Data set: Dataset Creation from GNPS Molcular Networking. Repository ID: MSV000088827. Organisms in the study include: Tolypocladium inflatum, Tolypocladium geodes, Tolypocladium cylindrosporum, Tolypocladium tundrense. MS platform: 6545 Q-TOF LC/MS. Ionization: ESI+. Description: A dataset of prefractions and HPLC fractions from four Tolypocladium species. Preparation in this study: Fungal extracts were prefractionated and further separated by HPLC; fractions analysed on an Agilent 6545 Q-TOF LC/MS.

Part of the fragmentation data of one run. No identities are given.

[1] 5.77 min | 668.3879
• x=131.0504 y=33
• x=160.1101 y=24
• x=182.0942 y=75
• x=211.1117 y=98
• x=219.1351 y=21
• x=221.1201 y=20
• x=233.1120 y=38
• x=352.1870 y=23
• x=387.1078 y=35
• x=413.4818 y=30
• x=434.1989 y=35
• x=466.2577 y=23
• x=536.2953 y=26
• x=565.3201 y=46
• x=573.4870 y=57
• x=580.2806 y=49
• x=583.3317 y=34
• x=587.3519 y=26
• x=596.3029 y=21
• x=598.2987 y=37
• x=603.6580 y=87
• x=604.3226 y=28
• x=611.3657 y=28
• x=625.2254 y=22
• x=634.3426 y=45
• x=650.3322 y=17
• x=659.3928 y=56
• x=668.3869 y=999

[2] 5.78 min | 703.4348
• x=637.3967 y=50
• x=659.3580 y=10
• x=661.2422 y=28
• x=667.0633 y=19
• x=671.4027 y=152
• x=682.4459 y=104
• x=685.4233 y=270
• x=686.4268 y=98
• x=703.4324 y=999

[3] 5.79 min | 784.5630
• x=58.0651 y=551
• x=86.0946 y=134
• x=87.0984 y=205
• x=112.0731 y=185
• x=144.0857 y=146
• x=152.0386 y=341
• x=157.1290 y=191
• x=171.1217 y=245
• x=187.1453 y=729
• x=199.1785 y=123
• x=214.1557 y=283
• x=215.1380 y=999
• x=216.1419 y=263
• x=226.1516 y=226
• x=260.0983 y=420
• x=282.1750 y=137
• x=310.2156 y=118
• x=328.2240 y=476
• x=329.2347 y=112
• x=357.2542 y=320
• x=423.3047 y=115
• x=441.3055 y=130
• x=442.2984 y=287
• x=459.1000 y=95
• x=509.3457 y=193
• x=660.3759 y=214
• x=689.4352 y=164
• x=766.4865 y=118

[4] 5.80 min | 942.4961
• x=191.9962 y=97
• x=217.0408 y=102
• x=218.0714 y=148
• x=234.0417 y=58
• x=262.0385 y=56
• x=262.0980 y=58
• x=263.1000 y=55
• x=276.1119 y=61
• x=344.1926 y=999
• x=345.1953 y=231
• x=346.2072 y=212
• x=349.1109 y=52
• x=387.2060 y=293
• x=388.2096 y=107
• x=400.2084 y=53
• x=400.2398 y=62
• x=431.1910 y=77
• x=433.2093 y=103
• x=474.2727 y=67
• x=493.2277 y=65
• x=599.3766 y=197
• x=600.3837 y=94
• x=601.3936 y=120
• x=697.4117 y=73
• x=855.4293 y=105
• x=856.4316 y=104
• x=857.4384 y=73
• x=858.4429 y=76

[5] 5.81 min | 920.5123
• x=91.0737 y=456
• x=126.0236 y=382
• x=155.0620 y=833
• x=185.0980 y=562
• x=212.1232 y=356
• x=241.0618 y=434
• x=254.1302 y=943
• x=255.1381 y=941
• x=298.1198 y=333
• x=299.1248 y=495
• x=300.1366 y=999
• x=301.1250 y=551
• x=313.1421 y=364
• x=409.3102 y=435
• x=410.2823 y=921
• x=420.3193 y=638
• x=431.2634 y=475
• x=454.2733 y=429
• x=454.3065 y=410
• x=464.3055 y=420
• x=805.7573 y=624
• x=819.4686 y=569
• x=837.4217 y=484
• x=876.5256 y=420
• x=877.5178 y=803
• x=877.9280 y=456
• x=878.5398 y=431
• x=920.5213 y=599

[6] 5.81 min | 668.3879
• x=90.9819 y=52
• x=102.0915 y=191
• x=193.1012 y=148
• x=232.1315 y=50
• x=428.2225 y=46
• x=486.2655 y=95
• x=529.2133 y=78
• x=602.1476 y=138
• x=623.8539 y=106
• x=625.4079 y=54
• x=632.3210 y=65
• x=639.9176 y=130
• x=650.3322 y=31
• x=651.3428 y=40
• x=652.3389 y=253
• x=653.3561 y=103
• x=654.3351 y=33
• x=668.3869 y=999

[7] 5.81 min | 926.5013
• x=762.5382 y=96
• x=823.4422 y=18
• x=839.4340 y=144
• x=840.4503 y=182
• x=883.5128 y=37
• x=908.0154 y=37
• x=910.5607 y=69
• x=926.5038 y=999

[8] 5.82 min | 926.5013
• x=72.0807 y=108
• x=166.0859 y=199
• x=172.9543 y=307
• x=221.1411 y=96
• x=385.1744 y=167
• x=411.3220 y=82
• x=415.1984 y=72
• x=432.1877 y=97
• x=490.3200 y=73
• x=513.1748 y=150
• x=529.2536 y=142
• x=697.4152 y=95
• x=711.3676 y=56
• x=722.7388 y=106
• x=777.8325 y=74
• x=797.4250 y=45
• x=823.4327 y=397
• x=824.4403 y=292
• x=825.4372 y=118
• x=826.4471 y=80
• x=839.4277 y=999
• x=840.4364 y=701
• x=841.4498 y=440
• x=842.4410 y=369
• x=843.6782 y=39
• x=926.4974 y=194

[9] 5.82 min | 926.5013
• x=210.0954 y=209
• x=330.1728 y=308
• x=344.1730 y=134
• x=349.1200 y=192
• x=350.1103 y=147
• x=373.1830 y=253
• x=404.1600 y=292
• x=421.1981 y=193
• x=456.3069 y=239
• x=501.2296 y=167
• x=586.3659 y=211
• x=602.3437 y=142
• x=631.4099 y=172
• x=639.3452 y=410
• x=671.4443 y=150
• x=693.3858 y=178
• x=699.4259 y=218
• x=702.4335 y=136
• x=808.4274 y=311
• x=824.4402 y=709
• x=825.4493 y=567
• x=839.4353 y=999
• x=840.4286 y=365
• x=841.4456 y=980
• x=841.5083 y=335
• x=842.4597 y=252
• x=868.4045 y=175
• x=899.6053 y=221

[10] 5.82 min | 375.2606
• x=109.0991 y=128
• x=259.2255 y=104
• x=319.7450 y=24
• x=375.2610 y=999

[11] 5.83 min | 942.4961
• x=70.0641 y=185
• x=191.9962 y=205
• x=251.0701 y=259
• x=320.1019 y=259
• x=321.1099 y=133
• x=344.1949 y=513
• x=346.2126 y=151
• x=387.2047 y=152
• x=433.2083 y=190
• x=434.2155 y=112
• x=438.2910 y=123
• x=445.2021 y=306
• x=447.2204 y=225
• x=474.2749 y=341
• x=474.4075 y=109
• x=475.2799 y=186
• x=486.2971 y=116
• x=520.2805 y=567
• x=601.3860 y=122
• x=821.4188 y=154
• x=839.4305 y=227
• x=841.4402 y=167
• x=855.4258 y=999
• x=856.4279 y=677
• x=857.4379 y=850
• x=858.4421 y=414
• x=859.4489 y=109
• x=942.4930 y=274

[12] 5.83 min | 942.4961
• x=112.0734 y=175
• x=123.0528 y=106
• x=164.0009 y=108
• x=218.0468 y=283
• x=231.1113 y=119
• x=263.0470 y=199
• x=320.1045 y=268
• x=336.0985 y=148
• x=344.1938 y=994
• x=345.1971 y=221
• x=346.2076 y=297
• x=347.1723 y=107
• x=377.1632 y=135
• x=387.2056 y=999
• x=400.2133 y=149
• x=400.2363 y=224
• x=445.2035 y=242
• x=446.2021 y=127
• x=447.2236 y=224
• x=501.2237 y=124
• x=521.1780 y=115
• x=599.3779 y=297
• x=600.3795 y=257
• x=601.3884 y=125
• x=661.2439 y=127
• x=840.4283 y=106
• x=855.4261 y=250
• x=857.4393 y=259
